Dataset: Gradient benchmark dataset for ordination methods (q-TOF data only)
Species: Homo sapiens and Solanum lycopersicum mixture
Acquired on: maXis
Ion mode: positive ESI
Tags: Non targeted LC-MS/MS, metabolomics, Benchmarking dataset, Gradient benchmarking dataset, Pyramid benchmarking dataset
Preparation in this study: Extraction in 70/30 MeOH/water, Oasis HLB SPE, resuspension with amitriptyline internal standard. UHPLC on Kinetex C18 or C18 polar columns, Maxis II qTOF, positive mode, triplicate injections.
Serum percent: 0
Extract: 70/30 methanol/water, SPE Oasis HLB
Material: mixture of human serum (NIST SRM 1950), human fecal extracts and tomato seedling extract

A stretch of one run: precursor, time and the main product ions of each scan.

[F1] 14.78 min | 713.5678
#ProductMz	Intensity
653.5078	100
351.2524	70
653.4747	47
655.4969	44
654.5173	44
445.2870	27
334.2648	21

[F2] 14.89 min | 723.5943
#ProductMz	Intensity
721.5436	100
663.5405	49
148.9957	33
685.4535	28
623.3804	27
567.3414	22
95.0835	20
595.4441	20

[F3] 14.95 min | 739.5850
#ProductMz	Intensity
377.2608	100
737.5172	64
679.5219	62
378.2737	49
180.0065	45
333.1790	44
345.2460	40
705.4979	39
290.1502	38

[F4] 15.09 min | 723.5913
#ProductMz	Intensity
445.2917	100
361.2714	25
446.2950	25
663.5299	13
721.5314	12
362.2713	6
664.5340	4
361.2158	3
222.0155	2
664.4864	2
447.3087	2
685.4261	2
429.2933	2
445.2104	2

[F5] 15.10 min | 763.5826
#ProductMz	Intensity
401.2721	100
403.2914	42
402.2593	22
703.5264	22
403.2444	18
301.2472	17
704.5202	15
705.5300	14

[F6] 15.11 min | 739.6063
#ProductMz	Intensity
669.5087	100
377.2583	58
679.5144	57
436.2670	51
378.2667	49
247.1660	46
288.0881	46
111.1197	45

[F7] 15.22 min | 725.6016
#ProductMz	Intensity
723.5455	100
363.2938	41
685.4575	40
665.5388	34
443.2935	32
665.5838	31

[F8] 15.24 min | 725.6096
#ProductMz	Intensity
363.2849	100
666.5450	23
665.5522	21
723.5591	11
379.1348	10
668.5008	10

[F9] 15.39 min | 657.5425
#ProductMz	Intensity
377.2660	100
375.2487	26
378.2701	24
376.2586	6
403.2728	5
555.4710	4
125.0166	4
597.4753	3
295.2564	3
277.2581	2
379.2673	2

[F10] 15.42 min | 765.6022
#ProductMz	Intensity
403.2713	100
699.5668	56
705.5460	46
706.5587	42
343.2469	39
404.2792	35
90.9752	32

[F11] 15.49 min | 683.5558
#ProductMz	Intensity
401.2655	100
403.2779	28
402.2693	25
341.2490	7
404.2847	6
623.5032	4
125.0209	3
624.5089	3
401.1632	2

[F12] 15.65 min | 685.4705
#ProductMz	Intensity
401.2642	100
683.5181	54
402.2667	19
184.8863	18

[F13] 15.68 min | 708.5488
#ProductMz	Intensity
495.2670	100
551.3265	89
607.3918	66
663.4547	40
552.3312	35
496.2692	34
608.3922	33
439.2032	21
664.4616	19
609.3975	7
665.4592	7
440.2005	6
497.2779	6
551.2526	5
553.3315	4
383.1388	3
552.2578	3
608.3256	3
134.9831	2
363.1637	2
607.2313	2

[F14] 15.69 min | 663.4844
#ProductMz	Intensity
495.2656	100
551.3270	58
439.2089	37
496.2691	37
552.3300	26
607.3956	24
383.1424	16
660.5642	7
497.2678	6
608.4088	5
327.0730	5

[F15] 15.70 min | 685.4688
#ProductMz	Intensity
685.4344	100
685.2411	1

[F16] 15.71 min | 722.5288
#ProductMz	Intensity
685.4332	100
551.3284	12
495.2692	12
607.3927	9
552.3246	6
608.3945	4
663.4610	4
496.2676	3
495.2317	3
686.4202	3
685.3320	2

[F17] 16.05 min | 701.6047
#ProductMz	Intensity
339.2875	100
103.0111	54
559.0869	47

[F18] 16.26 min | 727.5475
#ProductMz	Intensity
659.5165	100
377.2631	85
660.5208	67
685.4365	26
378.2684	19
686.4355	16
661.5209	10
557.4860	8
379.2789	7
295.2641	6
309.1183	5
662.5056	5

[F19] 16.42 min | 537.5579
#ProductMz	Intensity
282.2801	100
283.2841	26
281.2989	15
256.2603	12
299.3051	11
311.2953	9
284.2933	4
282.2269	3
285.1874	3

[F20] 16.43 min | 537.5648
#ProductMz	Intensity
282.2799	100
283.2811	17
281.2961	14
256.2604	13
299.3050	10
284.2996	7
300.3076	6
311.2902	5
